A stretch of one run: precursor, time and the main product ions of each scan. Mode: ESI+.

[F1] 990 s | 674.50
341.019 4
355.079 5
429.090 7
430.086 5
465.299 12
527.180 12
610.143 26
611.153 6
614.177 11
616.179 100
617.182 51
618.183 15
619.168 6
638.154 8
639.162 5
651.400 5
652.135 6
654.139 59
655.141 16
656.151 4
657.274 9
657.346 5
659.259 55
660.262 25
661.253 14
662.257 7
663.409 6
664.166 6
664.346 5
666.362 5
667.251 8
668.258 7
671.313 9
672.142 13
672.315 5

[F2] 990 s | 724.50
184.072 12
527.183 20
611.144 22
612.145 10
616.177 42
617.183 17
654.139 21
655.135 100
656.135 31
673.159 30
674.150 10
674.232 12
694.080 12
700.138 11
701.148 59
701.357 17
702.145 17
702.314 11
703.144 11
705.196 12
707.486 10
708.402 20
709.395 12
710.379 16
713.334 19
715.343 12
717.317 11
717.418 14
718.427 10
719.065 10
719.463 10
720.316 15

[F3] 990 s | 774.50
184.071 44
343.067 4
527.182 11
606.461 10
616.175 15
617.167 5
697.210 6
737.456 8
739.466 7
757.430 4
758.232 9
758.568 100
759.219 10
759.322 7
759.570 49
760.571 29
761.589 9
766.572 6
769.464 6
771.420 5

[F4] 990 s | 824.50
184.075 68
343.081 32
416.212 26
527.187 60
532.277 25
616.183 79
617.180 71
654.133 31
673.223 25
697.227 68
802.492 38
803.458 36
804.507 100
805.374 26
806.563 73
808.568 59
809.515 42
810.456 45
810.610 42
811.373 35
811.472 31
811.621 69
813.535 31
816.477 44
817.266 42
817.438 47
818.450 45
818.614 28
820.458 93
820.528 74
821.467 40
821.519 54
822.448 46
822.538 46

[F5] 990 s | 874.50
489.226 20
527.179 42
532.292 36
533.301 31
614.171 27
616.175 100
617.181 37
618.202 25
633.195 20
673.234 46
677.053 25
730.346 22
796.502 25
851.014 21
851.323 37
853.363 21
856.498 32
857.354 42
857.418 34
858.393 32
860.337 21
860.421 38
861.409 28
862.597 21
863.278 26
863.441 33
864.397 53
864.523 29
869.375 35
871.533 34
872.234 20

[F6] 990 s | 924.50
416.212 30
516.299 33
527.181 40
528.188 18
532.285 31
616.184 100
617.187 44
618.185 25
657.245 18
697.220 23
797.407 20
901.932 29
903.424 34
904.430 55
905.328 24
907.276 17
907.468 28
908.460 17
910.440 21
911.381 21
911.512 18
912.514 34
913.389 20
914.542 28
915.092 30
916.286 18
917.039 18
919.457 34
920.090 29
920.489 20
921.025 28
921.284 29
921.437 36
922.299 20
922.442 20
924.504 32

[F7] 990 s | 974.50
416.204 26
516.310 27
527.174 40
532.279 39
616.165 100
617.163 25
673.205 51
675.195 30
697.208 60
950.567 36
951.322 30
952.267 49
953.235 33
954.107 33
956.431 36
956.786 26
957.508 26
958.389 30
959.331 26
960.302 25
960.392 33
960.553 40
961.379 50
961.909 27
962.344 40
963.341 26
964.388 33
966.544 33
967.537 30
970.464 28
971.356 38
972.429 43

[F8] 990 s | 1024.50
416.213 51
516.305 31
532.280 50
616.188 100
617.178 42
702.342 45
1002.330 29
1003.789 48
1004.538 46
1004.680 31
1005.155 26
1005.382 28
1006.297 29
1006.542 37
1007.511 27
1008.409 28
1009.368 24
1009.443 59
1011.666 24
1012.862 31
1014.417 23
1015.383 75
1016.387 33
1016.615 32
1017.503 24
1019.479 40
1020.383 27

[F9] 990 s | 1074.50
112.898 26
416.220 47
417.210 22
527.182 52
528.202 25
559.198 35
616.186 100
617.186 55
618.203 26
643.289 27
654.162 26
697.226 28
702.337 30
1050.729 33
1050.866 30
1051.472 35
1052.634 33
1053.376 44
1053.885 30
1054.302 33
1054.476 39
1054.981 30
1055.586 39
1055.997 39
1058.700 33
1061.072 48
1061.541 30
1064.228 35
1064.424 31
1064.704 35
1065.492 59
1066.525 85
1067.516 26
1068.410 35
1070.439 31

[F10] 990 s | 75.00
53.001 13
53.036 5
56.047 9
58.871 10
59.049 100
60.047 10
60.081 8
61.028 10
61.042 5
69.042 24
70.064 9

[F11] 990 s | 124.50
55.056 6
57.057 4
58.066 64
59.049 30
59.073 20
60.047 7
61.064 6
65.039 22
67.055 5
68.052 9
70.065 12
72.080 4
73.065 9
77.040 13
78.040 5
79.053 11
80.048 5
86.057 5
89.062 7
91.055 5
93.054 6
100.077 8
105.070 6
107.078 5
108.079 13
109.015 7
109.068 5
114.092 11
115.055 4
115.091 8
118.086 100
119.088 16
120.079 5
121.028 20
121.094 6
122.097 15

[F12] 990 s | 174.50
57.071 10
69.070 15
73.066 14
79.055 10
81.070 15
89.059 16
91.056 10
95.051 13
102.092 24
105.069 18
107.086 14
109.068 10
112.895 14
117.065 23
121.029 12
129.072 11
132.082 12
133.066 31
135.046 40
137.097 12
141.954 11
143.085 10
149.025 76
152.141 10
158.100 14
158.156 100
159.159 20
161.094 20
162.121 22
163.040 24
167.070 20
167.104 11
169.078 12
170.099 16
171.103 15
172.110 13

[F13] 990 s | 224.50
57.069 20
73.063 15
77.037 23
93.069 25
95.083 15
109.099 13
117.073 12
119.047 13
119.085 14
129.068 21
133.102 15
140.999 13
145.100 25
147.115 21
149.022 100
158.026 13
159.064 23
165.053 34
169.094 14
173.080 12
177.124 13
195.129 15
203.146 22
205.157 81
206.163 24
207.167 12
208.160 18
211.099 18
211.174 14
213.059 12
214.088 22
214.252 19
217.104 21
219.175 25
220.178 28
222.114 14

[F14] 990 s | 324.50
112.893 65
114.892 47
121.102 47
133.104 74
137.068 37
159.118 39
161.134 46
185.083 40
199.166 53
233.043 45
249.203 41
251.197 44
253.204 47
262.253 40
263.206 42
282.280 52
291.202 84
295.239 50
300.294 63
301.139 45
302.297 39
303.153 75
303.289 59
304.299 49
305.306 45
309.200 78
311.216 73
312.325 100
314.341 65
315.189 54
317.115 97
318.306 46
320.293 46
321.141 74
321.198 44
322.317 42

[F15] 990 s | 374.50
105.069 21
112.896 21
135.114 25
149.024 100
151.099 21
191.181 32
199.926 29
220.170 46
257.072 39
279.221 26
299.209 21
309.156 26
309.254 21
331.266 22
335.275 22
339.236 25
351.196 34
351.247 27
352.233 21
353.210 29
354.238 39
355.092 59
356.269 27
357.136 28
357.279 69
359.158 25
365.174 91
365.279 47
366.301 32
367.189 30
369.185 27
370.319 34
371.098 24
371.277 85
372.182 24
372.302 46

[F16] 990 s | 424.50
112.894 28
119.085 97
135.078 38
185.119 26
195.119 28
207.031 29
221.084 31
285.179 24
295.103 31
341.016 23
373.272 23
389.265 26
400.272 35
401.215 25
405.200 43
407.281 46
408.289 49
409.148 100
409.290 27
409.338 26
410.156 51
411.246 33
413.208 28
413.269 31
414.292 32
415.216 67
416.206 31
417.205 39
419.219 47
421.241 24
422.322 24

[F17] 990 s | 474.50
104.105 21
141.017 21
147.065 7
159.028 8
161.130 6
177.039 17
184.072 100
185.076 8
207.032 6
221.080 8
257.225 77
258.229 19
295.105 7
307.191 8
337.272 62
338.274 17
341.016 25
369.122 6
429.085 16
433.279 8
445.120 24
447.116 7
451.303 9
452.288 7
453.169 56
454.170 16
455.174 8
459.286 7
460.260 6
461.234 7
462.153 6
463.247 17
464.289 9
466.276 7
468.297 16
469.275 13

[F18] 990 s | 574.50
155.009 12
317.068 12
337.276 100
338.277 29
397.104 9
441.105 14
464.277 11
511.215 8
521.256 11
522.249 10
527.190 10
550.351 8
551.304 9
553.336 9
554.206 10
555.177 23
555.308 8
556.181 8
556.280 8
557.340 8
558.304 9
559.202 62
559.296 16
559.481 10
560.209 18
561.216 8
561.295 69
562.302 31
563.132 9
563.337 29
564.339 11
565.315 12
567.306 8
569.355 10
570.291 13
571.290 12

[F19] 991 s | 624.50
269.227 8
287.237 8
317.066 5
337.274 14
355.068 11
361.277 31
362.277 10
557.166 10
579.298 13
580.303 4
597.300 6
603.295 26
604.296 10
610.187 17
611.184 15
612.193 7
613.190 4
614.182 8
616.181 100
617.185 40
618.178 12
621.309 16
622.310 5

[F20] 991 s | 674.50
355.070 4
429.087 6
465.306 7
527.179 9
610.139 21
611.136 5
614.182 10
615.190 6
616.176 100
617.178 44
618.178 13
638.155 15
639.164 9
652.138 7
652.370 4
653.133 5
654.134 57
655.130 22
657.355 6
659.256 56
660.262 17
661.067 5
661.256 13
662.267 6
664.138 4
666.371 8
667.246 10
668.230 6
671.302 5
672.148 17
672.325 5
674.505 5

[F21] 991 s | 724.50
184.072 13
527.170 14
610.137 18
611.146 30
612.145 14
616.178 35
617.178 19
654.134 22
655.131 100
656.134 35
657.159 14
673.161 25
675.230 10
676.115 10
692.089 12
700.135 16
701.141 74
702.133 25
703.158 23
703.360 10
704.424 14
705.348 16
708.395 14
709.304 10
709.421 14
711.401 12
712.385 13
715.329 17
716.298 10
716.343 11
719.318 15
719.411 11
720.319 17
722.440 10

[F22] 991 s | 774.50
184.071 50
415.043 4
527.170 4
606.456 6
616.171 12
617.192 6
618.204 4
697.206 7
737.447 4
751.051 5
752.440 5
752.504 4
753.433 4
755.345 5
756.388 4
756.533 6
758.224 10
758.569 100
759.231 6
759.567 53
760.231 5
760.567 34
761.593 10
762.422 9
764.330 5
764.551 6
766.343 4
766.531 4
767.231 4
767.304 4
768.578 4
770.436 4

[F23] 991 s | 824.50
184.074 30
355.076 23
429.371 18
527.185 47
528.190 20
616.172 72
617.206 32
673.231 33
697.223 32
801.339 22
803.405 24
803.516 24
804.463 28
804.576 27
805.107 27
805.465 28
806.448 39
806.578 59
807.564 35
808.587 65
808.929 27
809.406 29
809.593 29
810.283 27
810.459 22
810.601 49
811.607 40
815.356 27
818.365 18
820.443 100
821.440 51
821.545 31
822.457 22
822.522 30

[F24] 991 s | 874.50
511.224 23
527.174 47
532.293 18
616.174 100
617.171 46
678.385 22
697.225 29
713.098 20
753.089 21
850.615 42
851.302 22
852.370 17
853.403 43
854.380 33
854.498 33
855.462 22
856.866 17
857.379 37
857.570 34
858.210 22
858.492 22
859.326 24
859.525 38
861.414 36
863.425 55
864.259 34
864.884 25
865.380 22
865.466 24
866.536 17
866.916 20
868.875 32
870.358 17
870.450 28
872.197 24
872.476 17

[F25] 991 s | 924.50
454.183 24
473.243 31
489.211 35
527.183 44
532.298 53
559.184 27
616.181 99
617.181 64
618.183 31
694.353 24
696.388 27
901.382 33
903.371 34
903.591 34
904.332 41
905.024 27
905.350 27
906.272 51
907.449 57
907.892 41
908.436 55
909.531 34
910.384 24
911.242 34
912.089 35
914.368 27
915.226 38
915.495 24
917.081 24
917.392 100
920.298 54
920.643 27
921.325 29
921.505 28
922.003 35
922.514 31

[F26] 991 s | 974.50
112.894 28
527.177 38
532.277 42
533.288 24
610.141 20
616.175 100
617.180 58
654.168 22
673.215 26
697.227 37
815.398 27
952.441 21
952.902 21
953.481 33
953.745 36
954.328 25
955.495 25
958.219 22
959.810 62
960.495 25
962.470 42
965.503 23
966.529 30
967.335 25
968.245 34
968.544 31
969.589 20
970.148 21
970.931 28
971.409 21
972.149 35

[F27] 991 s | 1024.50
416.218 26
532.268 35
533.288 29
616.183 100
617.195 24
654.137 27
673.220 31
702.354 32
972.807 24
1001.229 34
1001.388 38
1001.916 32
1003.151 42
1009.962 38
1010.438 32
1010.639 24
1011.406 25
1011.537 48
1012.518 50
1014.624 38
1015.384 66
1016.574 55
1016.839 30
1017.400 27
1017.631 22
1018.449 38
1019.082 26
1019.553 26
1020.449 26
1021.507 51
1022.326 35
1022.674 29

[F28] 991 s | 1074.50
416.213 24
516.297 20
527.196 24
532.281 38
559.196 26
616.179 100
617.172 24
635.281 21
659.250 38
702.342 20
776.714 25
1048.903 26
1051.561 42
1051.623 22
1052.427 39
1053.008 29
1053.679 29
1054.109 24
1055.362 32
1055.545 34
1056.624 32
1057.491 26
1058.350 24
1062.112 40
1062.747 23
1064.443 34
1064.726 42
1065.542 31
1065.693 35
1066.433 40
1067.434 32
1070.385 29
1071.018 34
1071.619 36
1072.895 20

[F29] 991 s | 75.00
53.002 12
53.037 8
58.873 6
59.049 100
60.047 8
60.082 5
61.030 10
65.035 5
69.044 18
70.063 5
72.080 5

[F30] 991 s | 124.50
55.055 6
56.053 5
57.070 7
58.033 6
58.066 53
59.050 37
59.073 19
65.039 21
67.054 11
69.067 8
70.065 12
72.082 6
73.066 14
77.040 10
79.053 4
80.049 6
81.071 8
89.059 6
91.054 11
93.035 5
93.062 5
105.069 6
107.073 10
108.081 7
109.012 7
114.091 5
115.051 5
118.086 100
119.087 7
120.084 16
121.030 8
122.095 9

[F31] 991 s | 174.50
55.053 13
57.069 10
58.065 11
59.062 10
69.070 11
70.064 12
73.065 13
77.038 15
82.066 14
89.059 16
91.052 12
93.061 21
105.069 26
107.047 21
109.100 11
111.117 11
117.092 10
121.029 11
132.081 15
133.063 29
134.088 11
135.043 50
135.098 20
137.100 16
149.022 66
150.131 12
152.067 13
153.128 20
157.090 11
158.153 100
162.102 19
163.038 27
167.072 15
169.085 10
170.101 24
172.114 11

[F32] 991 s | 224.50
55.054 12
73.065 13
77.038 10
91.056 26
93.071 18
95.086 12
112.898 12
119.086 14
121.066 15
128.061 12
129.068 16
144.083 14
145.103 14
149.024 100
159.066 25
163.077 14
165.057 19
165.125 10
169.106 13
173.086 12
175.148 10
177.058 12
179.079 11
195.135 10
203.145 13
205.161 65
208.162 15
212.156 10
213.159 11
214.259 10
216.137 12
217.107 24
218.116 11
219.181 14
220.185 24
222.115 17

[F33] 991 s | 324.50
112.894 84
133.090 52
135.115 44
155.099 53
157.103 39
197.929 41
248.787 39
251.199 40
275.197 41
282.281 72
285.203 49
287.230 37
291.195 69
300.302 72
301.146 60
302.293 38
304.300 42
305.162 40
305.213 73
307.192 49
309.225 62
310.151 37
311.228 50
312.329 81
314.340 100
315.161 39
315.338 44
317.121 74
317.252 48
318.112 37
318.303 97
320.296 41
321.143 60
321.189 45

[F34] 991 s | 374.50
73.045 23
105.068 27
129.055 30
133.096 26
135.112 31
149.023 100
151.096 32
220.171 41
257.070 29
267.005 44
315.242 27
321.229 32
335.286 30
341.094 28
352.216 28
353.174 22
353.220 30
355.070 69
355.225 34
356.254 36
357.074 31
357.132 23
357.276 72
358.288 43
359.158 22
361.282 50
365.171 88
365.282 55
366.284 25
367.187 42
367.271 22
369.212 45
371.105 44
371.231 38
371.278 71
372.291 47

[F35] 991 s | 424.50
112.895 35
119.085 84
147.067 26
149.022 39
185.116 30
195.127 32
295.113 32
351.233 28
357.281 39
359.244 44
385.157 32
385.274 33
387.247 28
389.265 36
403.232 52
405.214 28
407.213 32
407.275 35
408.289 64
409.141 93
409.276 29
411.153 31
413.267 28
414.259 28
415.210 100
415.292 26
416.218 33
417.203 41
419.229 41
419.318 27
420.253 29
422.247 26

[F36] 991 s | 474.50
104.107 18
141.019 16
147.066 8
177.039 15
184.074 100
185.079 8
257.229 66
258.231 19
295.107 7
311.256 7
337.274 89
338.278 15
341.014 23
342.026 7
369.125 9
429.089 18
433.298 7
445.123 21
446.124 11
447.125 8
451.271 11
453.170 53
454.175 11
455.175 14
457.273 7
459.228 8
460.282 10
461.227 7
463.241 14
463.343 7
464.342 9
465.257 8
467.307 9
468.297 20
469.275 10
471.321 8

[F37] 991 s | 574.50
155.012 12
263.236 10
317.066 12
337.274 100
338.276 28
397.111 6
441.108 15
464.286 8
499.219 6
511.205 10
527.183 7
551.284 14
553.309 17
554.216 13
555.183 49
556.203 13
556.290 7
557.182 8
557.300 7
558.188 9
558.298 24
559.200 56
559.314 15
560.202 23
560.320 8
561.210 7
561.286 64
562.281 9
562.322 8
562.397 9
563.335 22
564.338 10
565.343 8
567.301 16
569.283 9
570.302 10

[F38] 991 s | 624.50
269.223 5
287.236 6
317.058 4
337.272 5
355.069 8
361.273 20
362.275 7
557.163 10
558.163 5
603.294 19
604.299 7
610.181 13
611.183 6
612.175 5
614.177 8
615.191 4
616.175 100
617.178 50
618.183 8
621.299 7

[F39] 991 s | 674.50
429.091 4
465.308 5
466.312 4
527.179 6
610.142 20
611.141 4
614.182 7
616.178 100
617.181 42
618.180 21
638.162 12
639.166 5
654.134 54
655.134 18
657.346 6
659.261 56
660.259 23
661.260 10
662.273 4
664.373 4
666.373 5
667.244 6
671.313 8
672.148 16

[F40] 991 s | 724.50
184.073 12
527.184 26
560.448 15
611.152 24
616.181 49
617.182 18
654.142 26
655.136 100
656.132 39
657.130 13
673.139 20
673.212 21
676.131 10
677.116 12
695.078 13
700.145 14
701.138 73
701.239 10
702.139 37
702.365 10
703.339 11
705.125 15
705.425 16
706.443 12
708.382 17
709.309 11
710.371 14
710.419 14
713.367 13
715.329 12
717.342 13
718.545 16
719.424 11
720.412 15
722.121 10

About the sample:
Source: Homo sapiens
Acquired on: TripleTOF 5600+
Study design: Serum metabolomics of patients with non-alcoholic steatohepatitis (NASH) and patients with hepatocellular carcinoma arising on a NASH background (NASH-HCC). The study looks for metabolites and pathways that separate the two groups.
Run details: material: serum; clinical group: NASH without carcinoma; method: SWATH positive mode
Data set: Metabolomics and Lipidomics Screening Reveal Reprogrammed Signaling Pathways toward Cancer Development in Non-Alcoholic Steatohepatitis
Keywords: NASH, HCC, Cancer, Metabolomics
Accession: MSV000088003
